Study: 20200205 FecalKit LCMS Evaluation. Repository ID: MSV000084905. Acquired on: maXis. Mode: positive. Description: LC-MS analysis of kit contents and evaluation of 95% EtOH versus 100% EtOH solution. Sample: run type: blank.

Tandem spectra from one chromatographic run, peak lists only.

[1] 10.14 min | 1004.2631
n	M/Z	rel. int. (%)
1	1004.254	100
2	216.904	28
3	497.222	22
4	226.936	22
5	359.061	22
6	281.041	20
7	300.049	17
8	453.215	17
9	540.951	17
10	229.023	17
11	357.062	17
12	217.026	16
13	346.999	16
14	683.445	15
15	765.632	15
16	253.127	15
17	296.113	15
18	277.132	14
19	373.084	14
20	424.883	14
21	522.336	14
22	146.893	14
23	168.051	14
24	245.062	14
25	293.122	14
26	430.088	14
27	458.776	14
28	758.890	14
29	418.875	13
30	475.387	13
31	554.315	13
32	439.009	13
33	699.372	13
34	251.069	13
35	387.187	13
36	106.937	12

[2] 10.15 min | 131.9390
n	M/Z	rel. int. (%)
1	131.937	100
2	121.941	94
3	103.927	15
4	78.966	5
5	115.941	5
6	122.949	4
7	105.932	3

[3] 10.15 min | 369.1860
n	M/Z	rel. int. (%)
1	367.204	100
2	195.079	53
3	237.093	53
4	123.017	46
5	209.065	36
6	295.138	35
7	309.150	28
8	309.120	26
9	124.066	24
10	164.052	24
11	285.013	24
12	299.034	24
13	153.051	23
14	121.044	23
15	134.044	22
16	123.070	22
17	312.171	22
18	82.982	21
19	179.092	21
20	196.104	21
21	197.096	21
22	213.009	21
23	263.107	21
24	367.098	21
25	183.042	20
26	163.089	20
27	181.067	20
28	254.104	20
29	132.961	19
30	197.058	19
31	222.101	19
32	234.999	19
33	95.023	19
34	179.048	19
35	184.873	19
36	195.035	19

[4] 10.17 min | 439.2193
n	M/Z	rel. int. (%)
1	437.196	100
2	437.240	65
3	439.224	64
4	137.033	34
5	181.063	33
6	164.064	31
7	311.135	30
8	123.015	30
9	211.070	25
10	177.077	23
11	223.076	22
12	271.075	22
13	80.917	21
14	249.098	21
15	369.144	19
16	251.085	19
17	179.054	18
18	323.197	18
19	253.085	17
20	209.069	16
21	371.177	16
22	140.013	16
23	237.095	15
24	279.135	15
25	296.150	15
26	283.084	15
27	189.069	14
28	309.116	14
29	165.032	14
30	218.099	14
31	227.047	14
32	315.185	14
33	285.934	14
34	197.064	13
35	184.965	13
36	232.970	13

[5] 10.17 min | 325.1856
n	M/Z	rel. int. (%)
1	90.948	100
2	323.135	50
3	209.069	21
4	323.179	21
5	197.060	16
6	241.873	14
7	235.068	12
8	139.017	11
9	82.916	10
10	123.018	10
11	140.009	10
12	209.110	10
13	253.126	9
14	259.060	9
15	265.169	9
16	181.106	9
17	249.102	9
18	279.125	9
19	307.130	9
20	124.995	9
21	148.920	9
22	277.125	9
23	179.073	9
24	183.047	9
25	177.066	8
26	255.039	8
27	256.984	8
28	267.138	8
29	100.044	8
30	212.108	8
31	247.074	8
32	158.950	8
33	253.093	8
34	259.942	8
35	138.040	7
36	268.113	7

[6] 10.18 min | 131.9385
n	M/Z	rel. int. (%)
1	121.941	100
2	131.937	48
3	103.928	17
4	122.945	3
5	98.040	3
6	121.919	2

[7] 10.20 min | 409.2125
n	M/Z	rel. int. (%)
1	409.213	100
2	407.201	68
3	407.235	39
4	293.159	30
5	351.170	29
6	181.066	27
7	295.145	27
8	123.015	24
9	216.903	23
10	82.916	22
11	90.947	22
12	349.149	18
13	293.125	16
14	335.163	16
15	339.145	16
16	80.917	14
17	277.128	14
18	216.066	13
19	310.141	13
20	389.220	13
21	232.060	13
22	153.044	13
23	127.086	12
24	139.015	12
25	237.058	12
26	291.112	12
27	123.051	12
28	163.049	12
29	201.072	12
30	251.083	12
31	186.986	12
32	349.129	12
33	351.134	12
34	294.930	11
35	194.108	11
36	215.047	11

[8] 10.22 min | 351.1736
n	M/Z	rel. int. (%)
1	351.169	100
2	349.151	24
3	349.175	24
4	263.143	21
5	80.918	20
6	226.931	18
7	293.129	13
8	123.014	12
9	291.140	12
10	349.109	12
11	90.944	10
12	281.124	10
13	161.077	9
14	349.226	8
15	177.069	8
16	209.059	8
17	293.882	8
18	169.023	8
19	285.066	8
20	251.067	7
21	283.111	7
22	179.091	7
23	294.134	7
24	309.079	7
25	186.064	7
26	221.032	7
27	275.110	7
28	291.188	6
29	134.013	6
30	291.071	6
31	154.036	6
32	180.085	6
33	223.073	6
34	253.080	6
35	264.129	6
36	282.980	6

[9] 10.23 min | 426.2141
n	M/Z	rel. int. (%)
1	123.016	100
2	295.142	84
3	426.212	78
4	151.049	77
5	424.225	68
6	386.971	65
7	183.043	57
8	197.059	52
9	237.095	52
10	293.179	52
11	80.918	49
12	193.064	47
13	223.078	43
14	288.142	38
15	107.945	35
16	108.031	35
17	199.065	33
18	195.078	33
19	107.059	31
20	111.054	31
21	235.114	31
22	196.087	31
23	137.034	30
24	385.147	30
25	193.113	29
26	225.054	29
27	320.896	28
28	90.946	28
29	211.086	26
30	277.124	26
31	122.982	25
32	233.031	25
33	250.105	25
34	259.119	25
35	289.135	25
36	326.164	25

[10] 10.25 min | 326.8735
n	M/Z	rel. int. (%)
1	90.948	100
2	158.943	25
3	255.106	23
4	325.152	20
5	325.326	18
6	193.067	17
7	251.115	15
8	325.104	13
9	211.040	13
10	283.304	13
11	191.007	12
12	197.092	12
13	241.036	12
14	139.013	11
15	181.059	11
16	266.168	11
17	95.058	11
18	253.090	11
19	104.964	11
20	137.076	11
21	289.147	11
22	137.037	10
23	293.099	10
24	148.963	9
25	209.094	9
26	129.965	9
27	134.977	9
28	197.064	9
29	232.973	9
30	263.866	9
31	280.141	9
32	99.016	9
33	259.045	9
34	122.025	8
35	124.998	8
36	198.974	8

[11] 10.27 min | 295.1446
n	M/Z	rel. int. (%)
1	295.141	100
2	90.948	44
3	158.942	32
4	237.092	23
5	226.935	20
6	293.158	14
7	221.097	8
8	123.019	8
9	227.011	7
10	147.100	7
11	235.116	7
12	293.209	7
13	181.064	7
14	124.997	6
15	156.966	6
16	151.048	5
17	275.117	5
18	227.928	5
19	225.093	5
20	113.068	4
21	249.149	4
22	124.020	4
23	289.258	4
24	183.050	4
25	235.079	4
26	126.951	4
27	237.129	4
28	191.087	3
29	231.126	3
30	239.999	3
31	124.058	3
32	195.086	3
33	231.081	3
34	223.075	3
35	224.965	3
36	293.091	2

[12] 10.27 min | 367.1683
n	M/Z	rel. int. (%)
1	365.183	100
2	365.148	63
3	193.066	40
4	237.097	37
5	80.917	34
6	90.947	34
7	123.017	34
8	309.120	28
9	183.046	26
10	175.013	24
11	249.095	20
12	223.074	19
13	226.932	18
14	137.034	17
15	162.026	17
16	228.080	17
17	141.071	15
18	237.063	14
19	210.061	14
20	302.162	14
21	311.134	14
22	182.068	14
23	291.137	13
24	294.158	13
25	310.897	13
26	165.897	13
27	217.022	13
28	231.094	13
29	329.152	13
30	335.118	13
31	162.984	12
32	179.077	12
33	209.099	12
34	82.915	12
35	117.027	12
36	333.230	12

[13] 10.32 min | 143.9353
n	M/Z	rel. int. (%)
1	121.941	100
2	131.938	80
3	103.928	12

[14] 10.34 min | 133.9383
n	M/Z	rel. int. (%)
1	123.939	100
2	133.937	70
3	132.053	11
4	121.941	9
5	104.932	6
6	105.925	6

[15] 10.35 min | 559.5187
n	M/Z	rel. int. (%)
1	559.517	100
2	557.291	34
3	216.907	29
4	123.017	15
5	158.942	14
6	329.152	12
7	285.117	12
8	473.894	11
9	80.917	10
10	399.163	10
11	226.936	10
12	195.046	10
13	311.265	9
14	556.276	9
15	556.412	8
16	492.919	8
17	181.064	8
18	239.117	8
19	314.033	8
20	217.028	8
21	238.106	8
22	492.254	8
23	156.975	7
24	137.036	7
25	164.062	7
26	209.068	7
27	237.088	7
28	276.156	7
29	367.170	7
30	498.999	7
31	392.203	7
32	557.386	7
33	197.061	7
34	307.130	7
35	369.012	7
36	269.021	6

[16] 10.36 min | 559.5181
n	M/Z	rel. int. (%)
1	559.514	100
2	557.294	19
3	226.933	10
4	217.070	7
5	255.107	7
6	200.936	7
7	251.148	7
8	239.082	7
9	323.136	6
10	444.892	6
11	80.919	6
12	153.031	6
13	158.941	6
14	218.907	6
15	443.226	5
16	484.298	5
17	557.440	5
18	425.165	5
19	245.963	5
20	502.003	5
21	201.067	5
22	297.155	5
23	338.206	5
24	385.179	5
25	391.215	5
26	267.247	4
27	311.133	4
28	301.161	4
29	251.028	4
30	299.094	4
31	369.073	4
32	557.975	4
33	123.016	4
34	186.870	4
35	253.128	4
36	502.934	4

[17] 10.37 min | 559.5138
n	M/Z	rel. int. (%)
1	559.516	100
2	211.080	8
3	557.466	7
4	556.282	7
5	255.101	6
6	223.073	6
7	557.250	5
8	557.288	5
9	80.916	5
10	503.410	5
11	158.940	5
12	423.190	5
13	193.066	4
14	369.179	4
15	500.253	4
16	315.170	4
17	221.098	4
18	344.082	3
19	478.959	3
20	534.985	3
21	270.162	3
22	523.028	3
23	423.125	3
24	184.865	3
25	203.090	3
26	355.104	3
27	521.220	3
28	154.073	3
29	197.047	3
30	222.966	3
31	207.948	3
32	231.047	3
33	309.153	3
34	317.867	3
35	326.880	3
36	334.129	3

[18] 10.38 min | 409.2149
n	M/Z	rel. int. (%)
1	409.211	100
2	407.196	91
3	407.232	37
4	90.947	28
5	349.189	23
6	239.078	22
7	341.147	21
8	407.333	21
9	216.907	21
10	183.041	20
11	107.941	19
12	343.175	16
13	235.109	15
14	267.163	14
15	255.111	14
16	175.934	13
17	139.009	13
18	349.162	13
19	218.904	12
20	175.061	12
21	237.092	12
22	287.114	12
23	361.139	12
24	365.163	12
25	307.149	12
26	343.092	12
27	179.125	11
28	340.950	11
29	311.102	11
30	391.126	11
31	80.913	11
32	151.090	11
33	172.966	11
34	180.047	11
35	199.905	11
36	240.954	11

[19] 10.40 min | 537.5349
n	M/Z	rel. int. (%)
1	282.265	100
2	226.936	68
3	299.292	60
4	535.267	42
5	281.278	42
6	537.533	38
7	123.015	30
8	158.945	26
9	129.965	24
10	249.099	23
11	279.086	22
12	283.103	21
13	391.235	21
14	465.245	20
15	295.143	20
16	235.128	18
17	535.346	18
18	205.030	17
19	167.048	17
20	156.967	16
21	299.110	16
22	300.249	16
23	179.085	15
24	337.962	15
25	341.159	15
26	369.011	15
27	377.228	15
28	176.995	15
29	276.976	14
30	309.122	14
31	408.779	14
32	253.062	13
33	307.176	13
34	322.116	13
35	476.224	13
36	132.996	13

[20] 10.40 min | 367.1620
n	M/Z	rel. int. (%)
1	367.162	100
2	365.186	29
3	365.131	28
4	365.213	28
5	237.093	27
6	305.126	16
7	309.153	16
8	191.012	14
9	181.064	13
10	175.014	13
11	211.084	13
12	137.028	12
13	179.083	12
14	143.021	12
15	234.112	11
16	349.341	11
17	177.065	11
18	248.094	11
19	252.014	10
20	252.114	10
21	139.042	10
22	182.064	10
23	339.119	10
24	136.023	10
25	140.017	10
26	335.355	10
27	266.235	10
28	151.121	9
29	223.080	9
30	233.099	9
31	238.101	9
32	253.129	9
33	297.127	9
34	305.161	9
35	295.149	9
36	350.979	9

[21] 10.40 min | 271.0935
n	M/Z	rel. int. (%)
1	203.010	100
2	212.996	76
3	97.035	70
4	230.128	67
5	195.085	51
6	245.093	50
7	102.101	45
8	173.135	45
9	254.122	40
10	209.107	39
11	137.031	38
12	171.056	37
13	187.019	36
14	205.036	36
15	237.181	32
16	269.252	30
17	151.091	24
18	204.982	23

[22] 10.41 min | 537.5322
n	M/Z	rel. int. (%)
1	282.269	100
2	537.532	62
3	535.272	34
4	535.314	25
5	123.019	20
6	535.390	18
7	216.908	17
8	534.375	17
9	281.282	16
10	226.938	16
11	123.057	16
12	279.104	15
13	253.124	14
14	407.197	13
15	236.988	12
16	277.135	12
17	90.947	11
18	251.078	11
19	295.135	11
20	467.257	11
21	299.304	10
22	309.113	10
23	311.127	10
24	369.066	10
25	471.235	10
26	158.940	10
27	316.180	9
28	482.042	9
29	219.045	9
30	479.267	9
31	148.063	9
32	399.177	9
33	409.183	9
34	158.982	8
35	178.079	8
36	310.820	8

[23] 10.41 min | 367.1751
n	M/Z	rel. int. (%)
1	365.186	100
2	123.018	56
3	365.121	41
4	365.219	37
5	181.064	37
6	279.112	27
7	237.093	22
8	193.064	15
9	80.922	14
10	183.046	13
11	293.126	13
12	239.117	12
13	232.888	12
14	237.060	11
15	309.123	11
16	364.992	11
17	264.971	11
18	311.136	11
19	107.937	11
20	249.129	10
21	191.052	10
22	233.056	10
23	240.961	10
24	160.994	10
25	179.047	10
26	197.061	10
27	207.077	10
28	141.062	9
29	198.976	9
30	277.168	9
31	235.081	9
32	347.165	9
33	137.074	9
34	221.091	9
35	298.998	9
36	307.107	9

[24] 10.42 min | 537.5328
n	M/Z	rel. int. (%)
1	282.269	100
2	535.266	28
3	283.271	23
4	535.315	14
5	237.094	13
6	281.283	12
7	454.949	11
8	216.906	10
9	403.204	9
10	495.257	9
11	477.244	9
12	323.128	9
13	217.086	8
14	182.070	8
15	221.001	8
16	244.944	8
17	383.180	8
18	292.952	7
19	490.009	7
20	231.046	7
21	327.156	7
22	534.821	7
23	535.359	7
24	123.015	7
25	535.387	7
26	99.089	7
27	353.146	7
28	412.023	7
29	497.263	7
30	310.123	7
31	196.123	7
32	209.060	7
33	327.858	7
34	193.062	6
35	219.080	6
36	233.903	6

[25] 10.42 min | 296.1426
n	M/Z	rel. int. (%)
1	158.943	100
2	90.948	69
3	237.096	57
4	226.936	24
5	123.017	21
6	169.025	19
7	195.078	19
8	124.998	18
9	179.050	12
10	196.084	12
11	294.132	11
12	221.086	10
13	237.055	10
14	181.062	10
15	258.975	10
16	124.085	9
17	156.970	9
18	177.067	9
19	254.272	8
20	225.085	8
21	182.067	8
22	80.918	7
23	161.957	7
24	162.049	7
25	177.026	7
26	207.079	7
27	227.016	7
28	235.119	7
29	121.037	7
30	123.053	7
31	223.078	7
32	230.113	7
33	294.161	7
34	195.042	7
35	238.094	7
36	294.237	7

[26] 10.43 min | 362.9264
n	M/Z	rel. int. (%)
1	226.937	100
2	90.948	40
3	158.941	37
4	305.136	20
5	361.226	15
6	361.264	14
7	205.026	13
8	179.084	12
9	322.958	12
10	296.107	11
11	295.102	11
12	295.138	11
13	80.918	11
14	261.063	10
15	132.962	10
16	361.135	10
17	205.068	9
18	361.188	9
19	324.951	8
20	124.995	8
21	82.914	7
22	211.138	7
23	215.077	7
24	219.085	7
25	231.046	6
26	305.082	6
27	195.078	6
28	273.136	6
29	192.922	6
30	213.146	6
31	223.075	6
32	237.160	6
33	238.200	6
34	218.900	6
35	219.123	5
36	249.167	5

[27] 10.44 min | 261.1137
n	M/Z	rel. int. (%)
1	261.117	100
2	81.004	12
3	220.156	9
4	177.068	8
5	147.055	7
6	215.977	7
7	90.950	6
8	125.068	6
9	243.043	6
10	206.102	5
11	195.082	4
12	259.103	4

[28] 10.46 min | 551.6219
n	M/Z	rel. int. (%)
1	551.630	100
2	298.335	18
3	216.902	5
4	90.947	4
5	549.277	3
6	299.334	3
7	223.074	3
8	293.130	3
9	137.033	2
10	157.069	2
11	226.943	2
12	428.247	2
13	243.936	2
14	468.982	2
15	548.384	2
16	80.917	2
17	180.090	2
18	481.227	2
19	195.085	2
20	305.127	2
21	413.169	2
22	363.282	2
23	326.946	2
24	366.998	2
25	480.975	2
26	521.257	2
27	140.045	2
28	151.053	2
29	256.110	2
30	351.163	2
31	379.164	2
32	123.054	2
33	218.907	2
34	322.126	2
35	349.155	2
36	417.151	2

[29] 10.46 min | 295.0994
n	M/Z	rel. int. (%)
1	158.942	100
2	90.947	67
3	226.935	31
4	235.119	31
5	237.092	26
6	293.132	25
7	293.161	23
8	179.050	15
9	177.064	13
10	293.247	12
11	239.113	9
12	293.090	9
13	195.084	9
14	207.077	9
15	197.063	8
16	233.109	8
17	83.052	8
18	107.939	8
19	293.203	8
20	254.266	8
21	123.017	7
22	138.037	7
23	177.121	7
24	247.981	7
25	111.051	6
26	137.033	6
27	206.064	6
28	95.019	6
29	179.091	6
30	160.948	6
31	252.978	6
32	91.026	6
33	248.151	6
34	205.102	5
35	170.962	5
36	87.947	5

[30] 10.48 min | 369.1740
n	M/Z	rel. int. (%)
1	367.204	100
2	367.164	89
3	181.067	39
4	279.109	28
5	123.016	28
6	163.048	25
7	211.078	24
8	137.032	23
9	195.084	22
10	266.137	22
11	367.128	19
12	309.199	18
13	227.071	17
14	277.124	17
15	249.131	17
16	258.112	17
17	175.008	15
18	283.061	15
19	299.136	15
20	300.996	15
21	162.978	15
22	197.099	15
23	235.115	13
24	194.071	13
25	251.114	13
26	299.066	13
27	217.034	12
28	295.137	12
29	107.943	12
30	138.046	12
31	232.046	12
32	242.092	12
33	287.067	12
34	302.805	12
35	307.176	12
36	309.140	12

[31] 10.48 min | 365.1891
n	M/Z	rel. int. (%)
1	365.187	100
2	158.944	78
3	363.168	77
4	90.947	77
5	123.016	46
6	305.125	39
7	226.935	37
8	363.131	36
9	80.916	31
10	297.116	29
11	179.047	28
12	303.105	25
13	163.053	24
14	183.039	24
15	279.143	20
16	233.101	19
17	319.149	19
18	193.064	18
19	235.079	18
20	163.091	16
21	174.972	16
22	305.201	16
23	326.972	16
24	307.141	15
25	197.063	15
26	343.959	15
27	278.131	15
28	303.151	15
29	311.144	15
30	142.056	14
31	227.925	14
32	255.160	14
33	297.155	14
34	277.130	14
35	191.052	13
36	191.007	13

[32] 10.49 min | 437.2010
n	M/Z	rel. int. (%)
1	195.078	100
2	435.230	67
3	251.072	66
4	381.168	60
5	368.991	59
6	209.061	57
7	235.075	56
8	377.177	54
9	267.078	52
10	269.972	52
11	304.975	51
12	366.956	49
13	435.164	48
14	195.123	47
15	269.095	47
16	303.113	47
17	193.066	46
18	254.862	46
19	357.232	46
20	374.043	46
21	121.037	45
22	216.907	45
23	398.981	45
24	321.235	44
25	137.032	43
26	198.987	43
27	226.939	43
28	237.101	42
29	75.962	41
30	102.983	41
31	265.102	41
32	435.339	41
33	176.988	40
34	178.946	40
35	181.064	40
36	223.078	40

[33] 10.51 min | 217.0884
n	M/Z	rel. int. (%)
1	217.087	100
2	80.917	49
3	90.947	39
4	126.949	7
5	153.918	3
6	158.940	3
7	148.914	3
8	172.016	2
